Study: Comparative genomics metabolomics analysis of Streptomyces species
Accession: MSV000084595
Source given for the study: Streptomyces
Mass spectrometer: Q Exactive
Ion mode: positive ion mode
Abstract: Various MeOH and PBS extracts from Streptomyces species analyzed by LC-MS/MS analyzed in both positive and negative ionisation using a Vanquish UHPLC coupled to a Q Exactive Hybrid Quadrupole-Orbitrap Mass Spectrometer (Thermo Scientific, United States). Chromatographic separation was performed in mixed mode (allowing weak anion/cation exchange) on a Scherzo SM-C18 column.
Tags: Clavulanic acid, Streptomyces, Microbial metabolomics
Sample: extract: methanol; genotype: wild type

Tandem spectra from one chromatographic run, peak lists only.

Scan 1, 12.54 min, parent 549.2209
Ion m/z	Intensity
182.058	4.1
214.048	5.1
229.071	8.0
230.074	5.1
346.124	6.5
364.141	7.6
365.145	19.4
388.139	40.3
389.143	100.0
518.198	15.1

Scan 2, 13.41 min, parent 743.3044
Ion m/z	Intensity
101.060	5.0
182.082	6.9
377.147	10.2
378.150	7.5
389.147	97.3
390.150	100.0

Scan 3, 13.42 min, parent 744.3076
Ion m/z	Intensity
101.060	5.6
182.082	5.2
377.147	10.3
378.149	7.3
389.147	94.7
390.150	100.0

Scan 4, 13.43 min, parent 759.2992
Ion m/z	Intensity
377.147	32.7
387.132	63.1
405.142	100.0

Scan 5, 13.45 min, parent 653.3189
Ion m/z	Intensity
81.071	5.1
148.013	5.6
182.081	6.6
190.048	39.0
191.051	10.4
204.063	49.6
205.068	16.8
367.163	6.1
368.168	5.5
387.132	21.7
388.138	98.5
389.143	100.0
390.151	11.0

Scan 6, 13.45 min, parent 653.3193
Ion m/z	Intensity
81.071	5.4
148.013	5.0
182.081	7.4
190.048	34.3
191.051	7.3
204.063	41.8
205.068	14.0
367.166	4.3
368.167	6.9
387.132	21.3
388.139	98.9
389.143	100.0
390.150	8.8

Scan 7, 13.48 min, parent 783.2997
Ion m/z	Intensity
190.048	12.7
204.063	17.5
385.116	48.6
386.124	42.6
387.132	29.5
388.139	100.0
417.142	16.7
418.150	42.4
419.158	12.5

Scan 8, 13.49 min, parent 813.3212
Ion m/z	Intensity
184.074	5.0
387.132	58.6
388.135	54.9
405.142	100.0
406.145	96.5
431.169	6.1
432.172	7.4

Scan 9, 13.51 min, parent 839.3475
Ion m/z	Intensity
388.164	5.9
389.166	4.9
414.143	17.3
415.146	16.3
431.169	100.0
432.172	99.1

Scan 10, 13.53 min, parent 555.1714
Ion m/z	Intensity
89.060	9.2
182.058	5.5
182.081	8.6
204.063	4.0
229.071	8.6
230.075	4.5
367.164	10.3
387.132	10.0
388.138	61.8
389.143	100.0

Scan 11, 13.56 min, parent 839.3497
Ion m/z	Intensity
388.165	6.2
389.165	4.2
414.143	15.8
415.146	16.5
431.169	98.5
432.172	100.0

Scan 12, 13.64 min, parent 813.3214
Ion m/z	Intensity
86.097	4.7
184.073	15.1
387.132	53.8
388.135	47.2
405.142	100.0
406.145	88.6
431.169	5.8
432.173	5.2

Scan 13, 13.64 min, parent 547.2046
Ion m/z	Intensity
98.061	4.2
140.071	6.5
182.081	22.9
234.091	10.9
251.117	6.4
346.132	8.1
361.118	9.7
363.134	42.8
364.142	100.0
366.157	5.2
388.139	14.1
392.160	13.0

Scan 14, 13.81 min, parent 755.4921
Ion m/z	Intensity
109.102	12.7
190.048	4.7
204.063	6.8
387.131	12.6
388.137	27.3
389.146	100.0
390.147	18.1
755.492	7.5

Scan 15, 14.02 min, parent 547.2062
Ion m/z	Intensity
81.070	4.6
83.061	4.4
98.061	4.2
140.071	5.6
182.081	12.6
234.091	10.5
262.087	4.2
346.132	6.3
349.117	4.1
361.118	11.1
363.134	45.4
364.142	100.0
388.139	12.2
390.144	5.3

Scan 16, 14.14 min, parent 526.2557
Ion m/z	Intensity
140.071	6.1
160.076	35.9
182.082	22.1
226.123	8.2
365.153	4.7
366.158	100.0
367.161	15.3
481.198	28.5

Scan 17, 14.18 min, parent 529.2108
Ion m/z	Intensity
160.076	17.8
182.081	12.9
184.076	4.5
226.122	8.0
266.117	6.9
307.144	4.8
349.155	9.1
367.165	100.0
368.167	4.7
369.171	9.8

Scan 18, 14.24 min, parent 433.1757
Ion m/z	Intensity
276.122	7.4
304.117	5.4
322.128	7.4
346.127	11.9
363.133	23.5
364.137	100.0

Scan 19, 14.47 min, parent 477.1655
Ion m/z	Intensity
140.071	7.5
167.994	4.1
182.081	11.8
283.263	100.0
284.267	58.8
348.105	7.2
363.129	21.8
367.160	5.4
418.148	10.8
432.162	9.8
433.175	6.6

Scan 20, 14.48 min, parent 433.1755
Ion m/z	Intensity
71.050	12.7
182.082	4.3
276.121	9.4
283.263	34.5
284.236	5.9
284.267	89.9
284.298	4.4
304.118	5.3
322.126	8.3
331.103	4.3
346.128	12.6
348.104	5.3
363.132	21.4
364.137	100.0

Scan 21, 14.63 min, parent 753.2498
Ion m/z	Intensity
375.132	100.0
383.100	87.4
388.139	4.4
401.111	58.0

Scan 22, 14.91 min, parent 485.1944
Ion m/z	Intensity
98.061	4.6
140.071	5.4
160.076	4.8
168.081	8.4
182.081	13.5
279.113	100.0
303.113	55.9
304.120	17.0
343.145	4.8
344.152	5.6
345.160	13.4
367.165	24.5
485.195	34.4

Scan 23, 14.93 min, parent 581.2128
Ion m/z	Intensity
184.076	17.5
210.091	4.7
226.123	17.9
234.091	17.8
262.086	6.9
345.123	11.6
346.133	8.1
349.118	5.3
363.134	54.4
364.142	100.0
377.150	20.1

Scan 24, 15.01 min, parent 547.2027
Ion m/z	Intensity
70.954	4.5
182.081	14.3
182.098	4.9
191.938	6.4
210.076	7.8
234.091	9.5
274.085	6.3
321.087	7.1
346.130	9.2
347.103	7.4
361.119	32.9
363.133	49.3
364.142	100.0
367.165	5.9

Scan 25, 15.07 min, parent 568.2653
Ion m/z	Intensity
140.071	7.4
160.076	4.8
182.081	11.6
183.085	5.5
210.092	6.1
323.138	4.7
347.140	15.7
365.149	100.0
366.157	6.9
383.160	20.1

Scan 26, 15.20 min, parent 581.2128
Ion m/z	Intensity
182.082	29.5
184.076	26.2
226.124	9.9
234.091	8.8
235.095	10.9
346.128	15.7
347.131	20.5
348.138	10.5
363.133	27.4
364.140	72.5
365.141	100.0
366.148	88.1
378.153	20.9
379.156	23.3

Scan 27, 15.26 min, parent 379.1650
Ion m/z	Intensity
182.097	14.6
183.100	13.3
196.075	9.0
197.080	11.6
210.092	12.3
211.096	19.7
237.110	8.7
250.106	10.0
275.090	10.2
281.089	8.1
324.143	32.2
334.164	20.9
362.120	38.7
362.159	100.0

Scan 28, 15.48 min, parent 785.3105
Ion m/z	Intensity
387.132	100.0
388.134	17.2
389.146	85.3
419.158	94.6

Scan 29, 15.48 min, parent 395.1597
Ion m/z	Intensity
209.019	100.0
377.148	13.3
395.160	28.3

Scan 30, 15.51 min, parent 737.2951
Ion m/z	Intensity
70.066	16.3
81.070	8.2
98.061	10.5
98.984	7.1
140.071	12.6
182.081	18.7
203.057	7.3
204.064	7.2
210.128	15.5
252.104	6.4
387.131	7.6
682.374	6.7
716.308	6.9
737.294	100.0

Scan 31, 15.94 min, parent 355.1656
Ion m/z	Intensity
136.022	18.2
137.025	13.4
154.032	39.9
155.036	34.4
165.055	49.5
199.026	13.7
216.033	78.2
217.008	34.7
217.036	100.0
228.032	17.4
229.036	28.2
257.039	20.6
271.144	84.7
287.050	20.1
